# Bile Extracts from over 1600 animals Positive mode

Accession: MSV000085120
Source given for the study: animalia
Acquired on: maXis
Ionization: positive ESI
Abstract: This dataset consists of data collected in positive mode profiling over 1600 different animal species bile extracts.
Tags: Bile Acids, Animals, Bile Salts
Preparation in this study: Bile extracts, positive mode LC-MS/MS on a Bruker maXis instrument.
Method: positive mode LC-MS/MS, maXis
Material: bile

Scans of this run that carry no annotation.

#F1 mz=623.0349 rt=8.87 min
289.951:132 331.953:178 351.965:208 393.957:221 413.971:125 415.973:103 455.987:117 475.987:201 477.993:453 539.952:266 540.008:999 557.970:107 558.013:287 623.036:794

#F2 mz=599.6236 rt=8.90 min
200.953:55 312.254:42 312.299:73 312.327:159 341.357:44 532.459:79 533.442:41 533.478:46 549.544:37 579.519:39 596.588:60 597.474:73 597.606:134 599.619:999

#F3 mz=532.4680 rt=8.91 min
158.957:20 158.979:19 200.956:31 228.153:20 261.118:19 476.502:20 514.471:19 516.551:20 529.526:54 530.381:26 530.440:24 530.492:33 530.553:72 532.471:999

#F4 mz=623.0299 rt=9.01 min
289.940:134 290.940:156 331.960:266 393.973:301 413.986:115 455.977:135 475.990:246 477.988:441 540.005:999 541.002:252 558.015:306 620.499:140 620.616:134 623.031:851

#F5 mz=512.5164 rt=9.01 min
102.109:50 256.241:95 256.264:125 264.265:280 265.277:100 282.260:44 282.282:76 283.170:43 283.221:49 283.266:141 305.262:42 444.373:75 497.284:42 512.516:999

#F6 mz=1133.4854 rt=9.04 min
226.950:44 542.469:53 542.500:82 666.493:281 667.431:56 667.487:85 668.481:41 725.381:36 725.416:39 725.553:999 726.562:322 727.516:36 727.561:41 793.524:37

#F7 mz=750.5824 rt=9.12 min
158.972:85 184.076:419 200.960:51 204.989:51 216.926:80 218.921:129 226.943:124 242.299:47 357.274:52 412.855:50 542.490:85 624.460:48 748.562:64 750.590:999

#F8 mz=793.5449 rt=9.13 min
146.983:171 184.074:62 226.952:64 502.499:42 542.489:962 543.493:330 544.504:68 666.485:999 667.478:353 668.484:78 725.557:574 726.563:327 727.526:53 727.568:60

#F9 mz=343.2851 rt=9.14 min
184.077:999 256.268:64 264.268:556 265.272:150 283.275:51 341.268:116

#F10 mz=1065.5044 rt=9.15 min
184.073:191 226.958:113 542.484:210 543.445:59 666.485:531 667.491:217 725.410:107 725.550:999 726.451:92 726.565:633 727.561:154 793.527:73 794.573:55 861.538:60

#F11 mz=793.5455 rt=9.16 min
146.985:331 201.168:85 226.956:92 357.282:82 385.314:201 542.482:955 543.490:485 544.500:133 666.476:999 667.484:538 668.488:129 725.552:699 726.558:338 727.566:87

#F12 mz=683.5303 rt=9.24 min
121.108:83 219.099:96 221.122:131 261.147:149 271.199:87 305.245:83 359.218:195 381.231:109 399.250:145 401.264:842 402.264:134 681.506:174 681.648:84 683.521:999

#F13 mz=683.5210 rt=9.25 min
226.955:88 261.153:193 262.142:56 287.162:91 301.147:61 359.215:131 383.257:79 399.254:96 401.262:951 402.258:280 403.247:54 545.351:58 681.504:296 683.519:999

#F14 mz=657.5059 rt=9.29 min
221.119:114 233.115:123 237.150:80 319.232:114 355.222:218 359.243:73 373.238:248 377.267:265 401.268:262 654.523:81 654.593:176 655.492:320 655.600:193 657.502:999

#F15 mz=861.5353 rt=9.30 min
146.986:254 226.953:189 542.434:183 542.496:739 543.479:125 666.370:137 666.481:999 667.486:403 725.561:759 726.568:393 858.196:396 858.630:122 859.212:299 859.604:201

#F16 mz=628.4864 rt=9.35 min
560.499:999 561.502:464 562.510:83

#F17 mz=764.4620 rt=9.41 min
102.136:29 121.109:31 158.966:999 184.077:51 226.953:702 271.115:30 380.234:28 560.404:49 560.490:467 561.496:172 562.504:52 761.545:30 761.607:40 762.527:59

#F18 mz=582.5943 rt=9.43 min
129.079:16 149.100:16 264.266:17 268.295:16 326.282:15 342.309:15 343.215:16 424.377:15 530.480:15 579.581:15 580.514:58 580.567:43 582.599:999

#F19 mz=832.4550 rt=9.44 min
158.967:417 159.969:40 216.930:22 226.952:999 227.957:31 294.936:67 560.500:204 561.461:35 561.497:56 829.456:20 829.621:90 829.669:47 830.618:49

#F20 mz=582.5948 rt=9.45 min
95.093:15 117.075:14 128.064:12 252.872:12 325.215:15 400.712:12 528.555:14 579.444:30 579.541:26 580.431:12 580.481:12 580.526:26 580.578:49 582.594:999

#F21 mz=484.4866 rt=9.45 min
330.308:23 443.361:26 484.490:999

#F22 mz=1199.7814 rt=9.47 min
220.197:17 226.936:19 348.163:18 560.500:23 657.492:19 666.472:20 725.560:68 726.562:46 785.314:22 792.731:20 793.513:24 1197.677:25 1197.747:64 1199.778:999

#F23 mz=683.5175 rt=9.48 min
161.097:90 221.105:82 261.128:86 289.171:103 301.170:86 399.250:112 401.268:465 402.274:115 429.301:105 560.500:279 561.502:87 641.458:76 681.513:137 683.524:999

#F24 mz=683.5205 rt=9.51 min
140.071:101 221.114:174 301.171:99 359.216:124 383.252:274 399.256:90 401.268:747 402.271:166 560.501:551 680.620:97 681.487:102 681.528:147 681.636:83 683.529:999

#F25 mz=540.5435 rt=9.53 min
200.953:50 252.273:125 256.264:91 264.269:999 265.271:255 266.280:80 267.291:37 282.277:131 283.278:34 284.296:106 285.299:40 522.530:55 538.520:34 540.548:775

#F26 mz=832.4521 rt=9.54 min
158.968:357 184.081:33 200.955:27 226.887:29 226.953:999 294.927:40 560.424:38 560.499:125 561.509:35 562.510:37 563.527:28 776.604:33 829.662:47 830.605:30

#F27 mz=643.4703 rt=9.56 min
205.045:43 264.274:49 327.228:330 328.241:49 339.137:40 339.229:999 340.230:339 359.254:95 574.512:109 640.566:60 641.506:120 641.559:69 641.669:58 643.477:103

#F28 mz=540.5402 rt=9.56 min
135.010:50 200.953:132 252.268:81 253.278:51 256.262:128 264.268:999 265.264:147 266.291:100 282.283:138 283.273:47 284.291:186 311.294:57 522.511:150 523.519:66

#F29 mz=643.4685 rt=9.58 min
158.970:85 200.955:101 327.194:104 327.234:166 328.219:118 339.229:999 340.186:87 340.232:362 363.227:200 574.521:276 640.490:118 640.554:82 641.626:113 641.680:115

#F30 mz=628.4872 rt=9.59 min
158.965:87 327.217:54 347.209:51 370.234:53 560.349:48 560.496:999 561.451:93 561.499:287 562.510:517 563.521:95 625.540:98 625.578:64 626.569:75 626.632:86

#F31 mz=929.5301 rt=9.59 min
158.969:136 200.951:75 216.925:78 226.956:423 270.963:77 542.449:112 542.498:264 543.487:187 666.430:175 666.483:659 667.476:244 725.556:999 726.523:167 726.567:387

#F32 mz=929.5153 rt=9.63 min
146.984:60 158.967:82 200.955:113 216.931:75 226.954:260 542.489:322 543.500:139 666.492:636 667.484:236 725.427:118 725.557:999 726.553:461 727.554:81 794.604:65

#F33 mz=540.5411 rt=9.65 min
135.008:42 200.955:175 252.272:48 254.289:52 256.266:52 264.270:201 265.278:60 282.274:79 283.256:53 284.297:99 311.296:60 522.535:46 538.531:80 540.548:999

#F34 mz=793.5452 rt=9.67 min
146.983:242 216.925:81 226.950:174 542.381:85 542.489:890 543.494:415 544.479:86 666.485:999 667.429:126 667.489:345 668.497:127 725.555:506 726.561:310 727.545:83

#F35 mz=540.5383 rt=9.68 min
135.003:273 200.956:969 252.268:129 256.263:526 257.277:129 264.228:180 264.267:999 265.271:411 266.280:270 284.295:417 285.291:201 311.292:296 522.514:249 538.440:133

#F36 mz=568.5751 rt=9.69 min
158.967:154 226.953:194 228.892:7 284.299:19 311.293:9 312.278:10 312.308:13 364.885:8 457.187:7 499.392:8 566.385:7 566.445:10 566.564:85 568.577:999

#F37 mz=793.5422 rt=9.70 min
146.985:212 158.968:136 216.922:115 226.947:184 520.505:94 542.416:165 542.487:751 543.482:315 666.277:75 666.484:999 667.487:381 668.472:162 725.560:687 726.558:259

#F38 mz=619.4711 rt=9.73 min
210.108:238 331.959:216 339.223:838 340.234:286 393.967:241 413.969:203 477.963:244 478.004:308 540.013:761 616.514:215 616.630:325 617.512:999 617.631:259 619.471:319

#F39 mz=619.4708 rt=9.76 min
290.937:193 303.220:185 339.230:939 393.971:213 455.983:200 478.006:431 540.007:999 558.017:607 616.152:357 616.513:247 616.565:253 617.142:338 617.437:200 617.514:439

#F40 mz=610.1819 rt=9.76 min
167.058:627 200.956:723 239.095:999 240.100:256 285.008:405 286.015:187 299.062:610 300.066:202 303.022:222 344.975:182 355.070:931 356.060:256 373.063:176 418.995:285

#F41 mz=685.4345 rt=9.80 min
685.148:5 685.207:14 685.434:999

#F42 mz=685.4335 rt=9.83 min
685.434:999

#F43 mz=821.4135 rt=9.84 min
148.037:36 158.963:48 184.074:44 216.919:73 226.956:66 270.978:37 543.249:33 561.512:33 685.264:36 685.315:106 685.433:999 686.441:569 687.376:43 687.436:108

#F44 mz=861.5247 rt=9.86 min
146.987:167 158.968:402 198.129:395 199.133:213 226.954:999 542.489:686 543.466:116 543.492:147 666.390:130 666.486:575 667.483:311 725.519:378 725.561:544 726.567:239

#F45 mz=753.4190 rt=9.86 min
216.914:91 218.920:69 226.955:174 364.093:61 383.137:66 495.232:69 615.497:83 685.427:999 686.252:66 686.448:475 687.451:78 710.378:67 750.599:65 751.533:95

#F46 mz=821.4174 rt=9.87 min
216.927:120 226.948:76 280.264:53 282.283:56 446.879:56 542.233:58 588.529:227 685.433:999 686.412:262 686.457:197 687.432:106 818.603:124 818.644:89 819.622:66

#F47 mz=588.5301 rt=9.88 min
158.969:6 221.080:7 223.087:10 224.124:31 305.252:6 570.525:7 585.497:5 585.603:25 586.478:6 586.610:21 588.529:999

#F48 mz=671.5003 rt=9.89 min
95.089:34 226.955:57 327.223:237 339.227:95 367.179:79 367.256:999 368.261:243 369.261:62 588.527:84 668.530:71 669.554:84 669.624:55 669.691:141 671.491:35

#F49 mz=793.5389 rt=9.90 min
146.984:49 158.968:999 226.950:718 542.482:291 543.502:70 588.531:338 589.469:50 589.538:182 590.532:43 666.477:281 667.495:129 668.483:42 725.564:229 726.554:128

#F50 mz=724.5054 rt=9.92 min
146.986:38 542.488:170 543.488:61 588.529:687 589.529:236 590.535:55 666.476:110 667.487:43 685.434:999 686.433:352 687.438:59

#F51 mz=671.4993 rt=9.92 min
145.101:53 209.103:54 327.222:191 328.233:50 339.232:215 355.259:58 367.260:999 368.266:258 391.275:99 588.526:92 668.502:87 669.535:62 669.663:220 671.498:92

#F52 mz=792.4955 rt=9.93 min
158.969:896 226.954:999 542.418:103 542.484:291 543.491:91 588.519:364 589.491:75 589.533:154 666.397:100 666.482:370 667.454:163 667.486:145 725.557:321 726.568:114

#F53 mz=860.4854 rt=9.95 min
146.989:34 158.967:322 198.127:36 226.953:999 294.934:84 542.490:131 543.491:58 588.532:154 589.537:84 666.486:157 667.504:67 725.454:39 725.557:152 726.550:74

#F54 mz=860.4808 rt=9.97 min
158.965:477 198.135:77 226.952:999 294.932:73 542.488:170 543.498:86 588.522:134 589.530:116 666.461:318 667.479:109 725.557:372 726.527:92 726.563:137 727.557:68

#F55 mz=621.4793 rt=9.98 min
226.951:371 248.970:272 264.224:267 264.264:692 265.273:478 282.277:374 327.228:548 415.985:351 475.993:204 477.980:476 539.909:228 540.001:999 557.990:284 619.553:317

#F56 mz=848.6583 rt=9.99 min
216.925:134 218.911:16 226.942:37 484.337:24 542.475:31 588.530:42 589.531:18 601.438:17 666.475:37 725.510:37 845.653:28 845.764:17 846.669:25 848.659:999

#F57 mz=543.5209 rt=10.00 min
135.008:75 158.964:26 200.954:140 256.259:69 277.276:34 278.238:26 285.296:24 395.175:25 540.409:28 540.459:34 540.540:224 541.479:57 541.546:188 543.523:999

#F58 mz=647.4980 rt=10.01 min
235.095:101 264.268:999 265.268:410 282.273:136 315.227:73 327.226:300 343.259:494 344.262:210 588.536:129 644.687:138 645.531:83 645.567:122 645.622:99 645.683:60

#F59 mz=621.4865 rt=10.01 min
216.926:168 264.268:999 363.284:184 367.259:395 373.976:166 393.968:304 455.981:176 475.994:236 477.988:286 540.005:672 558.016:260 618.552:173 619.484:235 619.552:191

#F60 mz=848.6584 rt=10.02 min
135.007:15 158.958:12 183.089:11 185.113:20 200.957:16 216.925:74 226.950:62 484.301:12 542.488:26 588.526:15 666.453:19 721.563:11 725.561:13 848.661:999
